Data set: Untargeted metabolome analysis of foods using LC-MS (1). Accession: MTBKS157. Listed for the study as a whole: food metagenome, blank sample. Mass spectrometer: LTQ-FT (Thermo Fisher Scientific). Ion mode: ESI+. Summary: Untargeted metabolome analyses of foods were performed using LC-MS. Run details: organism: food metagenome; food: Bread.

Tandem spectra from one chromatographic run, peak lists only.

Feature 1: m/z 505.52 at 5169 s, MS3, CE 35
161.0441: 1; 165.9838: 3; 210.1332: 2; 227.2467: 5
245.3728: 2; 246.2137: 9; 250.2501: 1; 265.0979: 2
292.1263: 1; 310.4867: 5; 329.1155: 3; 334.8451: 1
418.2901: 10; 443.4938: 5; 445.4634: 48; 446.4027: 100
461.6714: 2

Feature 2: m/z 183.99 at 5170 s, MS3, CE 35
59.9452: 11; 86.0355: 100; 124.8559: 70; 141.4365: 63
166.0509: 14

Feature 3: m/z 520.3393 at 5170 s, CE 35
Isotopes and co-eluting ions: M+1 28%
183.9863: 83; 502.4183: 100

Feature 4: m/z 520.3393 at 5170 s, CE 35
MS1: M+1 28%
184.0293: 68; 185.0381: 4; 502.4395: 100; 503.4373: 26

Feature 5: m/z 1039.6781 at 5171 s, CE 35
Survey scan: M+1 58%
444.4902: 2; 502.3637: 28; 503.4452: 26; 504.3792: 6
520.3008: 80; 521.3108: 100; 522.3267: 35; 534.3000: 5
535.3877: 7; 536.4073: 3; 645.2847: 1; 703.3223: 8
704.3560: 15; 705.4339: 10; 981.5247: 2; 982.4473: 4

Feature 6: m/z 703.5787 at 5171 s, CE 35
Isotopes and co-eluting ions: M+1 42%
364.4055: 3; 365.1326: 3; 390.3055: 2; 520.5243: 3
540.4543: 1; 562.5112: 2; 626.3799: 6; 643.2128: 4
685.4601: 100; 689.3464: 2

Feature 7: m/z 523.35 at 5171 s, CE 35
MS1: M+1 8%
138.9870: 2; 184.1668: 23; 185.0798: 28; 185.8457: 27
187.2172: 5; 264.2241: 1; 267.0343: 4; 487.7433: 3
502.4500: 2; 504.3052: 45; 505.3935: 100

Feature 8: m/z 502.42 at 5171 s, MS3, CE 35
162.8908: 3; 166.1230: 1; 180.9395: 2; 217.0345: 1
307.3756: 1; 443.3302: 100

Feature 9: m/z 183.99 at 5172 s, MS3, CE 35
59.9573: 12; 70.8993: 3; 86.0259: 100; 124.9371: 48
165.9619: 4

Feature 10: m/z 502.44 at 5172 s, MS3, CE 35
163.0607: 1; 180.8960: 4; 307.3250: 2; 443.3472: 100
444.4644: 9

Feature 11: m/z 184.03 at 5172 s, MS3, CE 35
59.9710: 8; 70.9429: 3; 85.9281: 100; 124.9567: 35
166.0691: 11

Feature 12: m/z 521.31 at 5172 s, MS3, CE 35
183.9979: 56; 184.9964: 16; 502.3311: 4; 503.4910: 100

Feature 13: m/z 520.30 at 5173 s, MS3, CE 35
184.0175: 68; 502.4746: 100

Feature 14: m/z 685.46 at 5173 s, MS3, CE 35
221.3983: 9; 264.3516: 9; 278.2417: 5; 502.3824: 51
582.5374: 18; 626.3786: 100

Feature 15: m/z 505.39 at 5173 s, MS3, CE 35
182.9510: 11; 186.2088: 4; 263.3422: 21; 264.3460: 22
444.2442: 16; 445.5178: 60; 446.3851: 100; 459.3618: 5

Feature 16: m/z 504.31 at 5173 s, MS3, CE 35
164.1167: 8; 217.4626: 12; 263.3123: 14; 443.7613: 37
444.9050: 100; 445.6490: 46; 446.2882: 51

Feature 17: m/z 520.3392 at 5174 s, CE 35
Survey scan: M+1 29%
184.0168: 79; 502.4225: 100

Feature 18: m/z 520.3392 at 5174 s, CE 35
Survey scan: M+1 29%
183.9899: 69; 185.0672: 5; 502.4424: 100; 503.4031: 26

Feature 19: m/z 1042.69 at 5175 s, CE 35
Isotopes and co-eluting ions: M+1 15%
308.1690: 2; 443.1330: 1; 502.4884: 23; 503.4961: 22
504.3689: 20; 505.4161: 13; 520.2903: 57; 521.2996: 81
522.3472: 100; 523.2896: 19; 523.9589: 1; 536.4187: 12
537.1747: 1; 624.3809: 1; 686.1857: 1; 703.3958: 5
704.5336: 6; 705.4174: 15; 706.4346: 17; 982.8878: 4
983.6824: 3; 1025.7090: 1

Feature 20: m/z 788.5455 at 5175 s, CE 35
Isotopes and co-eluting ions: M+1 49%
319.2420: 2; 320.2739: 1; 341.0489: 2; 350.1882: 1
580.5782: 1; 603.6058: 22; 604.6149: 100; 645.4153: 1
684.2397: 1; 772.3582: 1

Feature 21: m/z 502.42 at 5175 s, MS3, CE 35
162.9392: 5; 175.0423: 1; 263.4128: 2; 301.3839: 1
307.4026: 2; 443.2837: 100

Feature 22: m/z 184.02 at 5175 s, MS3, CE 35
59.8892: 6; 71.0554: 6; 72.3946: 5; 85.8870: 100
104.0086: 1; 110.8215: 2; 124.9976: 52; 165.9043: 11

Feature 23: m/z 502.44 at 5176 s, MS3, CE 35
163.0569: 3; 180.9742: 3; 245.2186: 1; 263.3955: 1
307.2985: 3; 319.2114: 1; 443.2953: 100; 444.4261: 25

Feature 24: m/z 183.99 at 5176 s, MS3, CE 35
59.9580: 11; 85.9100: 100; 103.9232: 2; 124.9482: 47
166.1044: 6

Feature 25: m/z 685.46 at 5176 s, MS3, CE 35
247.9488: 14; 275.5909: 45; 407.5410: 18; 502.5485: 21
626.4857: 100

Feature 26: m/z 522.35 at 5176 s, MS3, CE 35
185.0985: 100; 185.9912: 22; 504.1996: 32

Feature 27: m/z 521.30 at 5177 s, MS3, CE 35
184.0673: 81; 185.0941: 21; 502.5844: 19; 503.4099: 100
504.0939: 1

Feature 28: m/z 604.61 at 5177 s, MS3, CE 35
263.3614: 56; 266.3669: 100; 320.5226: 49; 556.3324: 59

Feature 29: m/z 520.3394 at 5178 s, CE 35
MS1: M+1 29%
183.9779: 78; 502.4368: 100

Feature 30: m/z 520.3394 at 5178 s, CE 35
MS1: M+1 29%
183.9760: 74; 185.0677: 7; 502.4141: 100; 503.5004: 36

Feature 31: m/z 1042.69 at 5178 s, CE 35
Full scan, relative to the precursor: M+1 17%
445.4751: 2; 502.3839: 18; 503.4684: 36; 504.4283: 25
505.3917: 5; 520.2687: 70; 521.2723: 100; 522.3090: 68
523.2796: 16; 534.4697: 4; 535.3098: 9; 536.2917: 6
605.3392: 1; 645.0120: 2; 703.3179: 5; 704.2955: 13
705.2776: 15; 706.3090: 5; 982.4012: 7; 983.2371: 1

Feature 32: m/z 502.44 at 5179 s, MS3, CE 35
163.0233: 3; 180.9544: 1; 307.2646: 2; 443.3203: 100

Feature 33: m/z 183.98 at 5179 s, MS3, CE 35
59.9698: 9; 86.0050: 100; 124.9642: 37; 165.8130: 6

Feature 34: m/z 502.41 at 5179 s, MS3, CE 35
162.9761: 2; 181.0119: 2; 263.2329: 1; 307.4150: 1
319.3998: 2; 443.3104: 100; 444.3684: 6

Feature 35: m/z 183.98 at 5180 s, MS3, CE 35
60.0136: 9; 85.9790: 100; 124.9931: 45; 165.9312: 4

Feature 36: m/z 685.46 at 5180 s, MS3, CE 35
377.8045: 23; 393.9326: 44; 430.7255: 5; 502.3288: 13
626.4424: 100; 654.5668: 34

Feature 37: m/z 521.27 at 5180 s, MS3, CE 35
184.0518: 84; 184.9832: 25; 259.9371: 1; 502.4600: 24
503.4882: 100

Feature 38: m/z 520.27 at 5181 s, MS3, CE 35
184.1198: 100; 502.5173: 44

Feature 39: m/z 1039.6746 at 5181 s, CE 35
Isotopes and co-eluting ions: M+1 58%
502.3874: 32; 520.3009: 100; 534.3362: 4; 644.4821: 1
703.2976: 15; 980.5479: 2

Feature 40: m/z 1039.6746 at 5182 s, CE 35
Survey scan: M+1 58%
502.3882: 33; 503.5047: 8; 520.3063: 100; 521.3156: 20
534.4004: 6; 535.3824: 2; 644.4695: 1; 703.2844: 16
704.4196: 4; 980.4033: 2; 981.4805: 1

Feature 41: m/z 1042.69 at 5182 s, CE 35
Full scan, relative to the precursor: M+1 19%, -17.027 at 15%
403.2786: 3; 502.2685: 37; 503.4796: 22; 504.5433: 38
505.4368: 4; 520.3545: 69; 521.3099: 100; 522.3778: 67
523.2508: 49; 535.4596: 18; 606.4539: 6; 646.2949: 2
647.3002: 3; 687.3284: 8; 704.2495: 17; 705.4849: 17
706.1272: 16; 706.8127: 6; 982.6438: 6; 983.5591: 3

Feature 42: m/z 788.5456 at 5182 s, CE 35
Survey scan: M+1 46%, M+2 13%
507.5846: 1; 603.5879: 35; 604.5378: 100; 690.5556: 2
770.1753: 1; 772.3699: 2

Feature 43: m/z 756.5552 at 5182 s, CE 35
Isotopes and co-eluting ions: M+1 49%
219.9507: 20; 254.8253: 16; 492.2366: 19; 496.3988: 23
500.2850: 31; 502.5889: 47; 518.5363: 26; 520.4888: 9
573.6700: 27; 576.4341: 41; 614.3777: 100; 616.1702: 12
658.6779: 41; 738.5378: 34

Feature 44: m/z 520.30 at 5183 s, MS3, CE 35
166.0517: 1; 184.0602: 100; 258.1480: 2; 419.6451: 1
465.0298: 3; 502.4207: 76

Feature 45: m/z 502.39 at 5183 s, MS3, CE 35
163.0774: 2; 172.9257: 3; 181.1174: 2; 285.9780: 2
443.3151: 100

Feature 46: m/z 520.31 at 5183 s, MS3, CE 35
184.0607: 81; 502.4537: 100

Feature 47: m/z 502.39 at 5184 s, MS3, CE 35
205.1185: 12; 443.3636: 100; 444.3824: 24

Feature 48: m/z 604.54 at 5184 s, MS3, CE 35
193.3039: 21; 201.3008: 19; 203.1314: 34; 247.4125: 25
248.2556: 30; 249.2119: 10; 263.3083: 30; 265.2592: 100
301.5905: 50; 319.4810: 94; 325.2365: 10; 342.2172: 52
469.1118: 14; 529.7043: 10; 530.5388: 16

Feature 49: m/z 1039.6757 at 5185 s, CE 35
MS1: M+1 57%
308.0343: 1; 502.3889: 28; 520.2813: 100; 534.3434: 6
644.3034: 1; 703.2386: 13; 980.5581: 3

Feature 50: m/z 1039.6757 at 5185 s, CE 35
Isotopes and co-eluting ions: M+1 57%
502.4237: 28; 503.5056: 10; 520.3186: 100; 521.2938: 28
534.3657: 7; 535.4274: 2; 644.4737: 1; 703.2565: 12
704.4255: 5; 980.4628: 1; 981.5120: 1

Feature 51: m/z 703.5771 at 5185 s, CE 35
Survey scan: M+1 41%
312.9352: 2; 371.2036: 3; 558.0048: 1; 568.5827: 6
626.7936: 3; 685.5738: 100; 686.4507: 55

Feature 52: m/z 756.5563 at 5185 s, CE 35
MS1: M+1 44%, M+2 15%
452.4000: 74; 478.2056: 48; 565.1319: 61; 573.5351: 100
614.9319: 56; 615.6508: 68; 625.4575: 70; 724.4481: 32
739.0943: 34; 740.8536: 30

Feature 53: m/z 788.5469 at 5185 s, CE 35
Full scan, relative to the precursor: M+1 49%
603.7072: 22; 604.6443: 100; 691.3954: 2

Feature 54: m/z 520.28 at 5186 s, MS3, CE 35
142.5122: 1; 183.9805: 100; 502.3979: 92; 503.1215: 3

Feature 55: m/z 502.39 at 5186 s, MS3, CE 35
140.1212: 11; 147.1038: 5; 154.9735: 3; 166.0358: 5
167.2230: 1; 277.4258: 2; 388.6256: 3; 443.4111: 100

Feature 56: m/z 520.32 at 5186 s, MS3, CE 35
166.1526: 2; 184.0842: 69; 444.5479: 1; 502.5037: 100

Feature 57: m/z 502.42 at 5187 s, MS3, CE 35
149.1208: 3; 162.9751: 4; 285.7542: 5; 289.2216: 11
443.3448: 100; 444.3659: 26

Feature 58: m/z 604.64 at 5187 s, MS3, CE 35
175.9790: 44; 177.1126: 31; 189.0829: 17; 201.0099: 33
213.2058: 16; 232.2000: 16; 245.0484: 17; 246.3088: 65
247.2086: 36; 248.3038: 13; 265.1939: 34; 266.2280: 100
303.4781: 35; 320.3380: 18; 334.3385: 27; 340.4153: 12
366.8662: 49; 369.8752: 39; 464.1221: 28; 568.4000: 27

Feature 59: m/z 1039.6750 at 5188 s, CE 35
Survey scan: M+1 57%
502.4605: 35; 520.3029: 100; 534.4407: 7; 703.3411: 13
980.4724: 2

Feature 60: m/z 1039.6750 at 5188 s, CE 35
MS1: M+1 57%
502.4089: 32; 503.5367: 10; 520.3168: 100; 521.2957: 30
534.2717: 5; 535.3293: 1; 644.3284: 1; 703.3106: 15
704.4437: 4; 980.5908: 2; 981.4653: 3
